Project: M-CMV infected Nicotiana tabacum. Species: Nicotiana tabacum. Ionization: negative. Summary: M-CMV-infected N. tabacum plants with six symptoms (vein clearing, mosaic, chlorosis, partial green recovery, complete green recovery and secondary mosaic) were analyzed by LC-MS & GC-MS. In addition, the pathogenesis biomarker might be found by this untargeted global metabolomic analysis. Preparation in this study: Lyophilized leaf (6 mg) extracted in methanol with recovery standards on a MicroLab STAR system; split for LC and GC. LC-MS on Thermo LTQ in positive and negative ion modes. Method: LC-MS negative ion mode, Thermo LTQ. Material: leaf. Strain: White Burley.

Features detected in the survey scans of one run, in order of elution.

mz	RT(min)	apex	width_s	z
286.6	4.79	8.5e2	10	-
478.6	4.79	5.7e2	4	-
407.2	4.79	5.5e2	12	-
252.1	4.79	5.0e2	12	-
394.1	4.79	4.9e2	5	-
813.5	4.79	4.8e2	7	-
796.7	4.79	4.8e2	8	-
250.5	4.80	2.4e3	4	-
709.5	4.80	1.6e3	3	1
707.4	4.80	1.1e3	3	1
272.5	4.80	9.6e2	2	-
632.5	4.80	9.0e2	4	-
633.4	4.80	7.4e2	6	-
595.5	4.80	6.6e2	3	-
700.4	4.80	5.7e2	4	-
668.6	4.80	5.7e2	4	-
459.0	4.80	5.6e2	3	-
606.5	4.80	5.5e2	10	-
300.3	4.80	5.3e2	10	-
753.7	4.80	5.2e2	5	-
705.2	4.80	5.2e2	7	-
720.3	4.80	5.2e2	9	-
772.7	4.80	5.0e2	11	-
548.3	4.80	4.7e2	3	-
423.3	4.80	2.8e3	3	1
673.3	4.80	1.4e3	3	1
548.8	4.80	1.3e3	2	1
561.4	4.80	1.0e3	3	1
370.6	4.80	7.4e2	10	-
562.7	4.80	7.2e2	9	-
484.5	4.80	7.0e2	3	-
259.0	4.80	6.5e2	19	-
844.2	4.81	4.8e2	5	-
575.3	4.82	2.1e3	2	-
508.3	4.82	1.0e3	2	-
856.2	4.82	7.3e2	4	-
456.4	4.82	6.2e2	5	-
671.9	4.82	5.4e2	3	-
559.2	4.82	5.3e2	7	-
266.1	4.82	4.7e2	5	-
469.3	4.83	1.0e3	2	-
577.6	4.83	7.2e2	5	1
389.1	4.83	5.8e2	7	-
879.3	4.83	4.5e2	2	-
383.3	4.84	1.4e3	4	-
371.3	4.84	1.1e3	8	-
682.2	4.84	5.4e2	4	-
493.4	4.84	5.1e2	13	-
792.7	4.84	4.9e2	4	-
491.3	4.84	4.9e2	11	-
539.4	4.84	4.6e2	15	-
378.5	4.85	1.2e3	5	-
566.8	4.85	7.1e2	4	-
746.5	4.85	5.9e2	4	-
571.4	4.85	5.6e2	3	-
765.1	4.85	5.1e2	3	-
895.3	4.85	4.5e2	4	-
501.4	4.85	2.1e3	2	1
264.5	4.85	1.9e3	14	-
178.3	4.85	1.3e3	4	-
384.5	4.85	7.1e2	3	-
473.4	4.85	5.6e2	2	-
441.4	4.85	5.5e2	2	-
429.3	4.85	5.4e2	7	-
520.4	4.85	4.9e2	10	-
736.1	4.85	4.6e2	4	-
368.3	4.85	4.6e2	6	-
857.4	4.86	1.6e3	3	-
645.4	4.86	1.5e3	3	1
372.8	4.86	8.9e2	26	-
681.2	4.86	8.2e2	5	-
280.3	4.86	8.1e2	11	-
358.4	4.86	5.8e2	10	-
176.2	4.86	5.7e2	17	-
365.2	4.86	5.3e2	11	-
404.1	4.86	5.0e2	12	-
559.5	4.86	4.6e2	3	-
291.2	4.87	1.6e3	2	1
355.3	4.87	1.0e3	4	-
684.5	4.87	6.9e2	3	-
342.5	4.87	6.7e2	3	-
641.3	4.87	6.2e2	5	-
435.0	4.87	5.9e2	3	-
835.4	4.87	5.5e2	7	-
438.6	4.87	5.2e2	6	-
642.8	4.87	5.0e2	5	-
714.3	4.87	4.8e2	6	-
627.4	4.87	4.6e2	4	-
619.5	4.88	3.4e3	2	1
521.4	4.88	1.5e3	4	-
362.3	4.88	8.4e2	6	-
427.1	4.88	7.4e2	5	-
603.0	4.88	6.6e2	4	-
654.5	4.88	4.8e2	4	-
481.3	4.88	4.8e2	9	-
414.5	4.88	4.6e2	7	-
721.4	4.88	4.6e2	3	-
505.4	4.89	3.1e3	2	1
482.5	4.89	2.5e3	2	-
425.1	4.89	2.2e3	2	1
588.9	4.89	1.5e3	3	1
604.8	4.89	7.2e2	6	-
866.4	4.89	6.3e2	5	-
719.3	4.89	5.0e2	8	-
790.4	4.90	7.0e2	5	-
272.4	4.90	6.5e2	4	-
739.3	4.90	5.9e2	3	1
679.1	4.90	5.8e2	3	-
479.2	4.90	5.7e2	4	-
325.2	4.90	2.4e3	3	1
380.0	4.90	2.3e3	1	-
382.2	4.90	2.0e3	3	-
697.1	4.90	1.9e3	2	1
699.1	4.90	1.5e3	2	1
453.3	4.90	7.0e2	7	-
463.3	4.90	6.8e2	3	-
409.2	4.90	5.0e2	11	-
859.5	4.90	4.8e2	4	-
381.2	4.91	3.8e3	2	-
90.1	4.91	2.4e3	14	-
456.5	4.91	7.2e2	10	-
570.4	4.91	4.8e2	2	-
782.7	4.91	4.7e2	4	-
543.2	4.91	4.6e2	9	-
724.7	4.91	4.6e2	9	-
667.5	4.92	3.8e3	2	1
201.2	4.92	2.4e3	2	1
265.3	4.92	1.6e3	2	-
703.5	4.92	1.0e3	3	1
547.4	4.92	6.7e2	12	-
595.5	4.92	5.2e2	2	-
401.2	4.93	3.5e3	2	1
759.4	4.93	3.3e3	2	1
229.0	4.93	3.1e3	38	-
88.1	4.93	2.0e3	27	-
393.2	4.93	1.6e3	2	-
440.6	4.93	8.9e2	8	-
711.2	4.93	7.9e2	7	-
566.4	4.93	7.5e2	4	-
962.9	4.93	6.2e2	9	-
630.5	4.93	5.4e2	7	-
601.3	4.93	5.4e2	4	-
526.5	4.93	4.7e2	4	-
434.3	4.93	4.6e2	4	-
321.2	4.94	2.5e3	2	1
361.2	4.94	1.2e3	3	-
400.4	4.94	1.1e3	2	-
344.4	4.94	9.6e2	4	-
865.5	4.94	8.8e2	5	-
336.4	4.94	7.5e2	2	-
869.4	4.94	7.4e2	2	-
737.3	4.94	5.6e2	7	-
435.4	4.95	2.1e3	3	1
545.3	4.95	1.2e3	2	1
342.7	4.95	1.0e3	4	-
372.7	4.95	8.4e2	4	-
813.5	4.95	7.4e2	7	-
555.0	4.95	6.4e2	3	-
500.6	4.95	5.4e2	2	-
477.3	4.95	5.1e2	3	-
442.5	4.95	4.8e2	2	-
638.3	4.95	4.7e2	4	-
763.6	4.95	4.6e2	3	-
715.2	4.95	3.3e3	2	1
211.1	4.95	2.8e3	2	-
263.3	4.95	2.8e3	2	-
238.3	4.95	1.1e3	6	-
843.5	4.95	8.0e2	3	-
384.6	4.95	7.6e2	3	-
713.3	4.95	7.4e2	15	-
687.1	4.95	6.6e2	6	-
638.7	4.95	6.3e2	4	-
556.4	4.95	6.2e2	4	-
518.5	4.95	5.6e2	3	-
730.7	4.95	5.5e2	7	-
623.4	4.95	5.4e2	8	-
416.4	4.95	5.1e2	4	-
728.7	4.95	4.6e2	5	-
265.0	4.96	4.3e3	2	1
581.3	4.96	1.1e3	3	-
689.4	4.96	8.4e2	7	1
608.5	4.96	6.2e2	17	-
639.6	4.96	5.6e2	5	-
915.9	4.96	5.3e2	6	-
565.4	4.96	4.6e2	6	-
461.3	4.97	1.3e3	6	1
592.3	4.97	5.3e2	7	-
508.5	4.98	5.9e2	4	-
777.2	4.98	5.8e2	8	-
502.6	4.98	5.5e2	6	-
511.3	4.98	5.0e2	5	-
548.4	4.98	4.8e2	8	-
236.1	4.98	2.8e3	2	-
381.2	4.98	2.3e3	2	-
557.3	4.98	1.4e3	2	-
370.9	4.98	1.4e3	13	-
559.4	4.98	7.5e2	5	-
573.4	4.98	6.2e2	4	-
615.3	4.98	4.7e2	4	-
466.4	4.98	4.6e2	4	-
501.2	4.99	9.1e2	3	-
655.5	4.99	6.8e2	17	-
949.3	4.99	6.7e2	3	-
699.2	5.00	4.4e3	2	1
883.3	5.00	4.1e3	4	-
323.3	5.00	3.3e3	2	-
698.4	5.00	1.2e3	2	-
372.4	5.00	1.1e3	5	-
595.3	5.00	1.1e3	4	1
403.3	5.00	9.5e2	8	-
379.3	5.00	8.1e2	3	-
647.5	5.00	6.9e2	9	-
749.3	5.00	6.0e2	6	-
613.5	5.01	8.8e2	6	-
663.2	5.01	4.9e2	4	-
445.2	5.02	7.9e2	5	-
108.2	5.02	7.1e2	12	-
901.3	5.02	6.0e2	5	-
904.0	5.02	5.7e2	4	-
579.4	5.02	5.5e2	8	-
380.4	5.02	2.2e3	3	-
527.4	5.02	1.1e3	3	1
710.3	5.02	8.2e2	4	-
665.1	5.02	8.1e2	4	-
625.3	5.02	7.6e2	3	-
542.6	5.02	5.5e2	4	-
381.9	5.03	2.2e3	2	-
272.9	5.03	1.6e3	23	-
433.3	5.03	1.2e3	10	-
583.4	5.03	1.1e3	8	-
282.4	5.03	1.1e3	15	-
391.0	5.03	9.1e2	4	-
648.8	5.03	6.6e2	7	-
718.5	5.03	6.2e2	5	-
585.3	5.03	5.4e2	2	-
398.3	5.03	5.4e2	3	-
586.7	5.03	5.1e2	6	-
724.5	5.03	4.6e2	5	-
221.3	5.04	2.7e3	2	1
474.7	5.04	2.4e3	3	-
239.2	5.04	2.2e3	2	1
235.2	5.04	2.1e3	3	-
432.1	5.04	1.6e3	3	-
366.4	5.04	1.5e3	2	-
442.9	5.04	1.1e3	3	-
378.6	5.04	1.1e3	3	-
469.4	5.04	1.1e3	6	-
412.6	5.04	1.0e3	4	-
386.3	5.04	9.1e2	6	-
326.8	5.04	8.0e2	2	-
853.4	5.04	6.6e2	4	-
797.6	5.04	6.3e2	6	-
778.3	5.04	5.7e2	6	-
482.4	5.04	5.7e2	2	-
723.2	5.04	5.6e2	2	-
203.1	5.04	5.2e2	4	-
428.9	5.05	3.3e3	3	1
605.3	5.05	3.0e3	2	-
310.5	5.05	3.0e3	4	-
421.1	5.05	2.3e3	2	1
413.1	5.05	2.0e3	2	-
451.4	5.05	1.8e3	2	-
707.3	5.05	1.6e3	2	-
603.3	5.05	1.3e3	10	1
653.3	5.05	1.2e3	3	-
462.5	5.05	7.5e2	5	-
693.5	5.05	5.5e2	4	-
535.4	5.05	5.3e2	11	-
662.6	5.05	5.2e2	2	-
553.4	5.05	5.0e2	6	-
848.4	5.05	4.8e2	4	-
223.2	5.06	3.0e3	2	-
305.3	5.06	2.8e3	3	-
629.4	5.06	2.4e3	2	1
804.7	5.06	1.7e3	2	-
814.4	5.06	1.3e3	2	-
627.4	5.06	9.8e2	11	-
546.4	5.06	7.8e2	6	-
955.9	5.06	7.5e2	5	-
569.3	5.06	5.5e2	3	-
287.2	5.07	2.0e3	3	-
357.2	5.07	1.4e3	8	-
651.5	5.07	1.3e3	6	-
632.8	5.07	1.1e3	3	-
424.4	5.07	9.4e2	3	-
880.5	5.07	7.4e2	4	-
210.2	5.07	6.8e2	8	-
541.4	5.07	6.7e2	9	-
664.6	5.07	5.3e2	7	-
685.6	5.07	5.3e2	3	-
243.2	5.07	3.9e3	2	-
280.4	5.07	2.4e3	5	-
254.6	5.07	2.3e3	5	-
419.3	5.07	9.8e2	3	-
457.4	5.07	7.5e2	10	-
709.4	5.07	7.2e2	7	-
498.5	5.07	5.6e2	21	-
232.1	5.08	1.9e3	22	-
482.5	5.08	1.2e3	3	-
628.6	5.08	7.7e2	3	-
589.2	5.08	7.5e2	9	-
643.4	5.08	6.5e2	9	-
745.3	5.08	5.5e2	4	-
266.3	5.08	5.5e2	5	-
500.3	5.08	5.2e2	6	-
234.3	5.08	4.6e2	4	-
804.8	5.09	3.3e3	2	-
593.3	5.09	2.9e3	5	-
396.2	5.09	2.5e3	3	-
344.7	5.09	2.0e3	2	-
531.1	5.09	1.2e3	3	-
881.4	5.09	1.0e3	3	-
886.5	5.09	9.8e2	6	-
696.5	5.09	8.5e2	5	-
567.3	5.09	7.9e2	4	-
592.6	5.09	7.5e2	4	-
738.5	5.09	6.0e2	5	-
663.5	5.09	5.9e2	6	-
695.2	5.09	5.5e2	14	-
754.7	5.09	5.2e2	3	-
426.4	5.09	5.0e2	5	-
715.6	5.09	4.6e2	4	-
160.4	5.10	2.1e3	4	-
902.9	5.10	1.2e3	5	-
304.4	5.10	6.1e2	17	-
547.4	5.10	5.2e2	8	-
480.5	5.10	5.0e2	4	-
753.4	5.10	5.0e2	6	-
453.3	5.10	5.0e2	6	-
579.2	5.11	2.9e3	2	1
349.4	5.11	1.7e3	3	-
501.3	5.11	1.5e3	3	1
545.4	5.11	1.4e3	8	-
813.3	5.11	1.3e3	6	-
408.3	5.11	1.2e3	3	-
440.5	5.11	1.0e3	5	-
475.3	5.11	9.3e2	6	-
854.6	5.11	7.4e2	6	-
418.3	5.11	6.7e2	8	-
749.6	5.11	6.7e2	5	-
544.8	5.11	6.5e2	9	-
668.6	5.11	6.0e2	11	-
597.4	5.11	5.8e2	4	-
383.1	5.12	2.3e3	2	-
286.4	5.12	1.1e3	19	-
840.2	5.12	7.3e2	10	-
556.3	5.12	6.5e2	5	-
723.6	5.12	5.7e2	5	-
881.1	5.12	5.5e2	4	-
985.4	5.12	5.3e2	4	-
477.4	5.12	4.7e2	3	-
322.3	5.12	3.5e3	2	-
790.7	5.12	2.9e3	3	-
237.2	5.12	1.6e3	3	-
384.7	5.12	1.3e3	6	-
830.5	5.12	1.2e3	2	-
903.2	5.12	9.9e2	4	-
924.0	5.12	7.8e2	9	-
274.3	5.12	6.8e2	6	-
602.5	5.12	5.0e2	4	-
206.4	5.13	2.0e3	2	-
353.3	5.13	2.0e3	14	-
377.3	5.13	1.9e3	2	-
230.1	5.13	1.1e3	23	-
386.6	5.13	9.7e2	5	-
240.3	5.13	8.4e2	2	-
703.3	5.13	6.9e2	4	-
687.3	5.13	6.3e2	4	-
587.5	5.13	6.1e2	10	-
434.5	5.13	5.9e2	8	-
665.4	5.13	5.6e2	4	-
804.5	5.14	2.5e3	3	-
655.3	5.14	1.6e3	4	-
497.3	5.14	1.4e3	3	-
524.7	5.14	1.3e3	2	-
721.4	5.14	1.2e3	3	-
463.3	5.14	1.2e3	10	-
350.6	5.14	1.1e3	13	-
714.9	5.14	8.6e2	4	-
495.4	5.14	6.6e2	10	-
837.8	5.14	6.4e2	10	-
619.2	5.15	4.1e3	2	-
621.2	5.15	3.0e3	2	1
787.6	5.15	1.4e3	8	-
326.5	5.15	8.8e2	6	-
716.5	5.15	8.2e2	9	-
392.4	5.15	8.0e2	8	-
474.4	5.15	5.2e2	4	-
288.2	5.16	3.1e3	2	1
342.4	5.16	2.5e3	2	-
501.5	5.16	7.7e2	3	-
306.4	5.16	7.1e2	8	-
402.3	5.16	6.0e2	6	-
443.4	5.16	1.6e3	3	-
900.9	5.16	1.1e3	7	-
653.6	5.16	1.0e3	7	-
642.9	5.16	1.0e3	4	-
484.5	5.16	8.9e2	2	-
536.6	5.16	8.7e2	6	-
421.4	5.16	8.4e2	14	-
